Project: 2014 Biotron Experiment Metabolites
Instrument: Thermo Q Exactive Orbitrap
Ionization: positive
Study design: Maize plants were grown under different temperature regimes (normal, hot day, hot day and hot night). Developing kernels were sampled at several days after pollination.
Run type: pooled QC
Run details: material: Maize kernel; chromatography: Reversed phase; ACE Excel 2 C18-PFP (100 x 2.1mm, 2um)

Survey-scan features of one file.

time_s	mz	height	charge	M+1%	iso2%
44	86.9093	8.1e4	-	-	-
44	202.0299	1.1e6	1	7	5
44	374.9042	4.1e5	-	-	-
44	464.7372	2.3e5	-	-	-
44	382.7731	1.8e5	-	-	-
44	532.7247	1.6e5	-	-	-
44	548.6967	1.4e5	-	-	-
44	315.9495	1.3e5	-	-	-
44	319.8739	1.1e5	-	-	-
44	296.8133	1.1e6	-	-	-
44	151.9513	1.0e6	-	-	-
44	214.8499	9.6e5	-	-	-
44	380.7746	6.2e5	-	-	-
44	280.8396	5.8e5	-	-	-
44	231.9889	5.6e5	-	-	-
44	364.8003	4.7e5	-	-	-
44	265.9231	4.3e5	-	-	-
44	292.9338	3.7e5	-	-	-
44	298.8108	3.2e5	-	-	-
44	349.8844	3.1e5	-	-	-
44	333.9101	2.4e5	-	-	-
44	448.7620	2.4e5	-	-	-
44	218.0425	1.9e5	-	-	-
44	124.0373	1.8e5	-	-	-
44	127.1234	1.7e5	-	-	-
44	153.9494	1.4e5	-	-	-
44	264.8650	1.4e5	-	-	-
44	282.8369	1.4e5	-	-	-
44	249.9494	1.3e5	-	-	-
44	366.7982	1.2e5	-	-	-
44	348.8259	1.2e5	-	-	-
44	280.8185	1.1e5	-	-	-
44	216.0147	1.1e5	-	-	-
44	267.9209	1.0e5	-	-	-
44	466.7345	1.0e5	-	-	-
44	432.7879	9.8e4	-	-	-
44	326.8323	9.7e4	-	-	-
44	420.9099	9.4e4	-	-	-
45	165.9880	6.6e5	-	-	-
45	251.0304	5.5e5	-	-	-
45	348.7842	2.7e5	-	-	-
45	198.8763	2.3e5	-	-	-
45	180.9042	2.0e5	-	-	-
45	332.8103	1.8e5	-	-	-
45	127.0755	1.6e5	-	-	-
45	317.8945	1.1e5	-	-	-
45	276.9598	1.0e5	-	-	-
45	135.9774	9.3e4	-	-	-
45	338.1858	1.2e6	-	-	-
45	176.8943	1.1e6	-	-	-
45	294.8549	5.8e5	-	-	-
45	112.8962	5.8e5	-	-	-
45	472.8827	3.4e5	-	-	-
45	234.1812	2.9e5	-	-	-
45	165.0738	2.1e5	-	-	-
45	247.9127	1.8e5	-	-	-
45	358.1014	1.8e5	-	-	-
45	312.8267	1.7e5	-	-	-
45	179.9825	1.6e5	-	-	-
45	114.8930	1.5e5	-	-	-
45	344.9055	1.4e5	-	-	-
45	446.7626	1.4e5	-	-	-
45	235.0571	1.3e5	-	-	-
45	178.0589	1.2e5	-	-	-
45	328.9315	1.1e5	-	-	-
45	160.9204	1.1e5	-	-	-
45	158.0405	9.2e4	-	-	-
45	310.8285	8.8e5	-	-	-
45	192.9990	6.7e5	-	-	-
45	278.0635	3.1e5	-	-	-
45	128.0322	2.9e5	-	-	-
45	456.9083	1.7e5	-	-	-
45	144.0060	1.6e5	-	-	-
45	256.8986	1.6e5	-	-	-
45	142.9483	1.5e5	-	-	-
45	200.9474	1.4e5	-	-	-
45	306.9493	1.4e5	-	-	-
45	184.9693	1.4e5	-	-	-
45	278.8810	1.3e5	-	-	-
45	202.9802	1.3e5	-	-	-
45	383.8448	1.1e5	-	-	-
45	304.1503	9.3e4	-	-	-
45	190.0026	8.9e4	-	-	-
45	262.0323	7.9e4	-	-	-
46	320.1454	8.1e5	1	17	-
46	243.0265	6.5e5	-	-	-
46	320.9744	5.6e5	-	-	-
46	87.0561	5.4e5	-	-	-
46	366.0792	4.0e5	-	-	-
46	434.9271	4.0e5	-	-	-
46	142.0266	2.7e5	-	-	-
46	110.0718	2.3e5	-	-	-
46	224.0763	2.3e5	-	-	-
46	197.1013	2.2e5	-	-	-
46	418.9524	1.8e5	-	-	-
46	272.8729	1.7e5	-	-	-
46	237.1080	1.4e5	-	-	-
46	120.9666	1.3e5	-	-	-
46	430.7881	1.3e5	-	-	-
46	207.9858	1.2e5	-	-	-
46	336.0691	1.1e5	-	-	-
46	596.9780	1.0e5	-	-	-
46	306.9386	9.4e4	-	-	-
46	240.1079	9.4e4	-	-	-
46	367.8713	9.3e4	-	-	-
46	70.0655	9.2e4	-	-	-
46	291.9594	9.1e4	-	-	-
46	301.0166	9.0e4	-	-	-
46	178.0089	8.6e4	-	-	-
46	474.8806	8.4e4	-	-	-
46	253.0076	8.1e4	-	-	-
46	163.0714	7.6e4	-	-	-
46	283.0185	1.0e6	-	-	-
46	176.1165	9.7e5	-	-	-
46	394.0739	8.9e5	1	12	-
46	193.9827	7.4e5	-	-	-
46	165.9669	7.3e5	-	-	-
46	210.9768	4.2e5	-	-	-
46	345.8893	3.7e5	-	-	-
46	292.1978	3.5e5	-	-	-
46	393.0906	3.4e5	-	-	-
46	329.9153	3.3e5	-	-	-
46	268.9826	2.9e5	-	-	-
46	248.9329	2.5e5	-	-	-
46	207.0058	2.5e5	-	-	-
46	211.9551	2.0e5	-	-	-
46	127.0757	1.8e5	-	-	-
46	135.0422	1.5e5	-	-	-
46	389.0251	1.5e5	-	-	-
46	316.9944	1.3e5	-	-	-
46	329.0033	1.3e5	-	-	-
46	158.0927	1.2e5	-	-	-
46	231.9384	1.1e5	-	-	-
46	347.8872	1.0e5	-	-	-
46	559.0227	9.9e4	-	-	-
46	254.0187	9.4e4	-	-	-
46	202.0199	9.0e4	-	-	-
46	99.0039	8.0e4	-	-	-
46	74.0245	5.9e5	-	-	-
46	110.0275	4.8e5	-	-	-
46	320.9649	3.9e5	-	-	-
46	150.0761	3.0e5	-	-	-
46	149.9928	2.8e5	-	-	-
46	128.0111	2.3e5	-	-	-
46	158.0216	2.3e5	-	-	-
46	308.2184	1.9e5	-	-	-
46	306.0588	1.6e5	-	-	-
46	195.9775	1.6e5	-	-	-
46	216.0631	1.4e5	-	-	-
46	358.9210	1.3e5	-	-	-
46	167.9649	1.3e5	-	-	-
46	314.9875	1.1e5	-	-	-
46	141.0662	1.0e5	-	-	-
46	196.8687	7.8e4	-	-	-
47	91.0526	6.5e5	-	-	-
47	168.0058	6.1e5	-	-	-
47	359.0852	4.7e5	-	-	-
47	249.0457	3.5e5	-	-	-
47	407.1061	3.1e5	-	-	-
47	136.0491	3.1e5	-	-	-
47	304.9913	3.0e5	-	-	-
47	224.9864	2.4e5	-	-	-
47	209.0125	1.3e5	-	-	-
47	232.9590	1.1e5	-	-	-
47	266.1055	1.1e5	-	-	-
47	350.0842	9.0e5	-	-	-
47	309.0580	7.6e5	-	-	-
47	358.1853	5.8e5	-	-	-
47	281.0631	5.6e5	-	-	-
47	186.0298	4.0e5	-	-	-
47	293.1458	3.6e5	-	-	-
47	208.0484	2.9e5	-	-	-
47	341.0012	2.8e5	-	-	-
47	130.0977	2.3e5	-	-	-
47	212.8428	1.8e5	-	-	-
47	251.0606	1.7e5	-	-	-
47	246.9381	1.6e5	-	-	-
47	357.9620	1.5e5	-	-	-
47	302.9879	1.4e5	-	-	-
47	341.9886	1.4e5	-	-	-
47	241.0084	1.3e5	-	-	-
47	256.9819	1.3e5	-	-	-
47	103.0872	1.2e5	-	-	-
47	315.1279	1.1e5	-	-	-
47	84.0451	1.3e6	-	-	-
47	316.1239	6.8e5	-	-	-
47	174.8866	3.5e5	-	-	-
47	262.9124	3.0e5	-	-	-
47	251.1598	2.8e5	-	-	-
47	251.0528	2.7e5	-	-	-
47	265.0892	2.4e5	-	-	-
47	142.0476	2.1e5	-	-	-
47	235.0213	2.0e5	-	-	-
47	293.0841	1.9e5	-	-	-
47	243.1075	1.9e5	-	-	-
47	351.1371	1.8e5	-	-	-
47	262.0690	1.8e5	-	-	-
47	338.9852	1.7e5	-	-	-
47	343.1109	1.5e5	-	-	-
47	342.9470	1.4e5	-	-	-
